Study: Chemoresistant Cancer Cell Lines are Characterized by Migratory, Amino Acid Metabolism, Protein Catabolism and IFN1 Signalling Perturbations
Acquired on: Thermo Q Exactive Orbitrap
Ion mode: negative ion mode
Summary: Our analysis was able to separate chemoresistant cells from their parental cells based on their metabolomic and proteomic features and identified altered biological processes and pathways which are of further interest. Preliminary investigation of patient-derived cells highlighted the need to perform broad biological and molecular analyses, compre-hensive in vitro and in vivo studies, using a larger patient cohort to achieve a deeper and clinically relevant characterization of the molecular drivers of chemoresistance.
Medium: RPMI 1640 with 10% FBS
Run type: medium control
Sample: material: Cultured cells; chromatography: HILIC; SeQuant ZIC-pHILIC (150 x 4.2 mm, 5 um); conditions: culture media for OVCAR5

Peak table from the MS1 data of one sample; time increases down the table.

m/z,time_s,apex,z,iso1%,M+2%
128.0135,594,1.9e6,-,-,-
135.0311,594,1.0e6,-,-,-
89.0195,594,5.3e5,-,-,-
203.8686,594,5.0e5,-,-,-
277.8529,595,7.0e5,-,-,-
492.7306,595,6.0e5,-,-,-
406.7994,595,5.8e5,-,-,-
176.0715,595,5.0e5,-,-,-
205.8673,595,5.0e5,-,-,-
296.7804,595,4.1e5,-,-,-
364.7874,595,3.6e5,-,-,-
257.8890,596,1.1e6,-,-,-
303.7647,596,6.8e5,-,-,-
146.0457,596,3.1e5,-,-,-
167.0571,596,3.0e5,-,-,-
494.7288,597,1.0e6,-,-,-
348.8200,597,7.1e5,-,-,-
325.9950,597,6.1e5,-,-,-
408.7974,597,3.2e5,-,-,-
218.8276,597,2.8e5,-,-,-
496.7269,598,1.0e6,-,-,-
127.9963,598,8.7e5,-,-,-
275.8551,598,7.2e5,-,-,-
219.0772,598,7.0e5,-,-,-
115.0204,598,4.1e5,-,-,-
266.8895,599,4.8e5,-,-,-
187.0970,599,3.9e5,-,-,-
188.0451,600,7.3e5,-,-,-
131.0422,600,4.1e5,-,-,-
268.8876,600,3.5e5,-,-,-
91.0284,601,7.3e5,-,-,-
184.8473,601,3.9e5,-,-,-
275.9159,602,1.2e6,-,-,-
213.9935,602,5.0e5,-,-,-
292.7840,602,4.8e5,-,-,-
300.8964,602,4.4e5,-,-,-
404.8007,602,4.0e5,-,-,-
170.9964,602,3.8e5,-,-,-
761.4579,603,1.1e6,-,-,-
180.8523,603,8.8e5,-,-,-
211.9964,604,1.2e6,-,-,-
182.8496,604,1.1e6,-,-,-
89.0345,604,3.2e5,-,-,-
273.9183,604,1.7e6,-,-,-
127.3053,604,6.6e5,-,-,-
128.7721,604,6.1e5,-,-,-
309.1218,604,3.6e5,-,-,-
175.0613,604,3.2e5,-,-,-
128.0722,605,1.1e6,-,-,-
305.7282,605,2.8e5,-,-,-
185.1056,606,4.3e5,-,-,-
189.0572,607,8.8e5,-,-,-
128.0916,607,5.0e5,-,-,-
203.8692,607,3.6e5,-,-,-
159.0660,609,7.2e5,-,-,-
127.9792,610,4.6e5,-,-,-
159.8862,611,5.2e5,-,-,-
321.0451,611,4.5e5,-,-,-
252.9524,612,1.1e6,-,-,-
254.9508,612,5.4e5,-,-,-
175.0611,612,4.2e5,-,-,-
128.0563,613,2.0e6,-,-,-
514.3250,613,1.6e6,1,35,-
130.0965,613,7.7e5,-,-,-
130.1039,613,6.9e5,-,-,-
96.9695,613,4.8e5,-,-,-
354.2023,614,4.9e5,-,-,-
318.9158,615,1.4e6,-,-,-
322.0414,616,9.9e5,-,-,-
127.3074,616,9.7e5,-,-,-
128.7687,616,8.3e5,-,-,-
212.0079,616,5.9e5,-,-,-
171.0662,616,4.7e5,-,-,-
320.0432,617,2.3e6,-,-,-
130.0765,617,1.1e6,-,-,-
450.0854,617,1.1e6,-,-,-
318.7240,617,5.2e5,-,-,-
315.8691,618,1.1e6,-,-,-
509.9623,618,7.8e5,-,-,-
472.0214,618,6.7e5,-,-,-
210.0107,618,5.9e5,-,-,-
407.8481,618,5.6e5,-,-,-
128.0728,619,1.5e6,-,-,-
316.9178,619,1.0e6,-,-,-
127.3032,619,9.4e5,-,-,-
320.9138,619,5.5e5,-,-,-
452.0834,619,4.7e5,-,-,-
407.9316,620,1.5e6,-,-,-
418.8952,621,7.2e5,-,-,-
229.7905,621,5.7e5,-,-,-
131.0847,621,5.3e5,-,-,-
181.9434,621,5.1e5,-,-,-
298.8981,622,2.1e6,-,-,-
385.8323,622,8.9e5,-,-,-
134.0489,622,7.6e5,-,-,-
221.8113,622,6.8e5,-,-,-
263.0229,622,5.1e5,-,-,-
340.1259,622,4.2e5,-,-,-
409.9298,623,1.5e6,-,-,-
292.7499,623,7.0e5,-,-,-
406.7991,623,6.1e5,-,-,-
183.1388,623,5.7e5,-,-,-
92.0673,623,4.5e5,-,-,-
127.3075,624,9.5e5,-,-,-
296.8999,624,2.0e6,-,-,-
409.7922,624,1.6e6,-,-,-
128.7717,624,1.0e6,-,-,-
387.8307,624,9.8e5,-,-,-
216.9675,624,9.6e5,-,-,-
305.9003,624,5.2e5,-,-,-
307.8989,624,4.4e5,-,-,-
150.0168,625,1.8e6,-,-,-
511.9611,625,7.6e5,-,-,-
131.0423,625,5.6e5,-,-,-
225.9216,625,5.4e5,-,-,-
278.8891,626,8.4e5,-,-,-
96.9695,626,6.3e5,-,-,-
494.7289,627,1.2e6,-,-,-
280.8874,627,8.1e5,-,-,-
128.0747,628,1.6e6,-,-,-
209.9655,628,1.5e6,-,-,-
228.9344,628,1.4e6,-,-,-
320.8595,628,1.3e6,-,-,-
280.0628,628,1.1e6,-,-,-
129.0206,629,5.1e5,-,-,-
448.0329,629,4.7e5,-,-,-
470.0229,630,1.7e6,-,-,-
430.0836,631,1.1e6,-,-,-
207.9588,631,4.7e5,-,-,-
128.0704,632,1.3e6,-,-,-
170.9962,632,6.0e5,-,-,-
139.0070,632,6.0e5,-,-,-
181.9431,632,5.0e5,-,-,-
323.6938,632,4.3e5,-,-,-
771.3338,632,4.2e5,-,-,-
340.1255,632,4.1e5,-,-,-
498.7250,632,3.2e5,-,-,-
127.9979,633,1.6e6,-,-,-
128.0126,634,1.9e6,-,-,-
323.8315,634,1.9e6,-,-,-
208.8335,634,4.0e5,-,-,-
327.8269,636,1.4e6,-,-,-
237.0909,636,5.0e5,-,-,-
621.0465,636,4.5e5,-,-,-
452.0829,636,3.9e5,-,-,-
280.7952,636,3.7e5,-,-,-
367.7291,636,3.7e5,-,-,-
416.8977,637,5.8e5,-,-,-
254.9506,638,6.3e5,-,-,-
252.9524,639,1.4e6,-,-,-
185.1055,639,3.8e5,-,-,-
171.0660,639,3.5e5,-,-,-
245.1137,639,3.2e5,-,-,-
323.0027,639,2.5e5,-,-,-
130.0750,640,5.3e5,-,-,-
807.5411,640,4.0e5,-,-,-
450.0862,640,4.0e5,-,-,-
183.9410,640,2.4e5,-,-,-
105.9389,640,2.1e5,-,-,-
112.9856,641,3.4e5,-,-,-
305.7280,641,2.9e5,-,-,-
90.0276,642,2.1e5,-,-,-
203.8685,643,3.6e5,-,-,-
224.8014,643,3.5e5,-,-,-
363.7332,643,3.4e5,-,-,-
238.1081,643,3.2e5,-,-,-
223.8096,643,2.9e5,-,-,-
187.8574,643,2.6e5,-,-,-
247.7833,643,2.3e5,-,-,-
420.9477,643,2.1e5,-,-,-
278.1241,643,3.1e5,-,-,-
742.5007,643,2.1e5,-,-,-
119.0348,644,7.5e5,-,-,-
300.9501,644,4.4e5,-,-,-
409.8462,644,4.2e5,-,-,-
321.0514,645,2.0e6,1,13,59
137.1042,645,1.8e6,-,-,-
210.0108,645,8.2e5,-,-,-
130.0791,645,7.8e5,-,-,-
372.2212,645,6.2e5,-,-,-
321.9737,645,3.4e5,-,-,-
145.0279,645,3.3e5,-,-,-
178.0718,646,2.1e6,-,-,-
226.1641,646,6.4e5,-,-,-
293.1755,646,5.5e5,-,-,-
381.2025,646,2.5e5,-,-,-
318.9159,647,1.9e6,-,-,-
229.9832,647,1.9e6,-,-,-
316.9180,647,1.7e6,-,-,-
739.4964,647,1.6e6,-,-,-
210.0194,647,1.4e6,-,-,-
227.0047,647,1.0e6,-,-,-
320.9138,647,8.5e5,-,-,-
407.8482,647,7.8e5,-,-,-
298.9518,647,5.4e5,-,-,-
405.8506,647,5.1e5,-,-,-
212.0078,647,4.8e5,-,-,-
203.8537,647,4.2e5,-,-,-
237.1241,647,3.6e5,-,-,-
163.0611,647,3.3e5,-,-,-
